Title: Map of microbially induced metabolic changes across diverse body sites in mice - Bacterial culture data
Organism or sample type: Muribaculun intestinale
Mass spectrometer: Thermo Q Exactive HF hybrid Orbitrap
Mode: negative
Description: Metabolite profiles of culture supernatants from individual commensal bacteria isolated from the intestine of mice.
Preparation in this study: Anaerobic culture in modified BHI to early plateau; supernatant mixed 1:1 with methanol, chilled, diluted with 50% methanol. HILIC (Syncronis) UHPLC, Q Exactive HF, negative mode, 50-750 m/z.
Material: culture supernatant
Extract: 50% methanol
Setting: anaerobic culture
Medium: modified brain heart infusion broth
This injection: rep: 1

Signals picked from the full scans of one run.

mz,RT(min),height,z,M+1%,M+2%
201.123,6.81,3.6e5,-,-,-
278.828,6.81,2.5e5,-,-,-
257.077,6.82,7.8e5,1,11,-
220.870,6.82,2.3e5,-,-,-
218.873,6.82,2.2e5,-,-,-
276.831,6.82,2.0e5,-,-,-
162.912,6.83,1.2e5,-,-,-
170.870,6.84,2.0e5,-,-,-
160.915,6.84,1.6e5,-,-,-
126.880,6.84,1.5e5,-,-,-
255.959,6.84,1.4e5,-,-,-
172.867,6.84,1.3e5,-,-,-
102.956,6.85,4.6e6,1,1,34
130.087,6.85,2.3e6,1,6,-
228.902,6.85,3.0e5,-,-,-
288.857,6.85,2.1e5,-,-,-
286.860,6.85,2.0e5,-,-,-
230.899,6.85,2.0e5,-,-,-
383.228,6.86,4.1e5,1,17,-
198.074,6.87,5.4e5,1,8,-
225.060,6.87,1.4e5,1,7,-
296.889,6.88,2.9e5,-,-,-
298.886,6.88,1.9e5,-,-,-
168.066,6.89,3.7e5,1,7,-
170.943,6.90,3.7e5,1,2,31
238.930,6.91,6.8e5,1,2,33
306.918,6.91,5.2e5,1,4,31
528.280,6.91,3.2e5,1,27,6
322.891,6.91,1.4e5,1,4,37
374.905,6.93,2.1e5,1,5,29
276.016,6.96,1.8e5,1,6,-
113.988,6.97,3.8e5,-,-,-
332.920,6.97,3.5e5,1,5,8
468.894,6.97,1.4e5,1,8,8
112.985,6.98,1.9e7,1,0,1
248.959,6.98,2.3e6,1,4,2
180.972,6.98,1.7e6,1,3,1
316.946,6.98,1.3e6,1,5,2
384.933,6.98,5.3e5,1,6,3
264.933,6.98,3.5e5,1,4,7
201.123,6.98,3.4e5,-,-,-
452.921,6.98,2.8e5,1,8,2
124.007,6.99,5.2e5,1,2,3
400.907,6.99,2.2e5,1,6,7
191.994,6.99,1.5e5,-,-,-
326.902,6.99,1.4e5,-,-,-
520.908,6.99,1.3e5,-,-,-
271.069,7.04,1.4e6,1,13,1
203.082,7.04,9.9e5,1,11,-
339.056,7.04,6.7e5,1,14,1
407.043,7.04,2.4e5,1,15,-
287.043,7.04,1.8e5,1,13,7
475.030,7.04,1.3e5,1,15,-
113.007,7.04,1.2e5,-,-,-
355.030,7.05,1.3e5,1,11,6
207.088,7.10,2.7e5,1,8,-
284.017,7.11,4.1e5,1,6,4
352.004,7.11,2.0e5,1,7,4
148.043,7.12,1.8e6,1,5,4
216.030,7.12,1.6e6,1,6,4
252.145,7.12,5.1e5,1,11,-
298.150,7.12,1.6e5,1,15,-
398.090,7.17,2.6e5,1,5,7
258.914,7.21,1.7e5,-,-,-
215.066,7.25,8.4e5,1,8,1
283.053,7.25,2.3e5,1,8,-
247.808,7.25,1.4e5,-,-,-
155.873,7.26,6.6e5,-,-,-
178.880,7.26,2.3e5,1,2,44
157.871,7.26,1.8e5,-,-,-
190.928,7.28,8.7e5,1,3,-
146.938,7.28,5.1e5,-,-,-
157.871,7.28,2.6e5,-,-,-
224.802,7.28,1.3e5,-,-,-
499.202,7.29,1.4e5,1,21,-
243.061,7.31,3.4e5,1,8,1
286.176,7.34,1.9e5,1,14,-
331.106,7.34,1.3e5,-,-,-
231.134,7.39,2.1e5,1,10,-
184.058,7.40,4.2e5,1,7,-
235.108,7.40,2.0e5,1,10,-
262.001,7.40,1.8e5,1,6,5
116.071,7.41,9.0e5,1,5,-
180.066,7.42,1.5e6,1,10,-
248.053,7.42,1.3e6,1,10,1
126.904,7.42,3.8e5,-,-,-
316.040,7.42,2.7e5,1,12,1
264.027,7.42,1.9e5,1,10,7
57.975,7.42,1.6e5,-,-,-
387.113,7.44,3.2e5,1,12,2
331.106,7.44,1.5e5,-,-,-
91.003,7.46,4.5e5,-,-,-
252.145,7.50,3.9e5,1,10,-
298.151,7.50,2.7e5,1,11,-
162.076,7.50,1.7e5,1,6,-
147.066,7.54,4.7e5,-,-,-
330.202,7.54,2.3e5,1,16,-
330.103,7.55,1.5e6,1,11,7
305.016,7.55,2.3e5,-,-,-
178.880,7.60,1.8e5,1,2,44
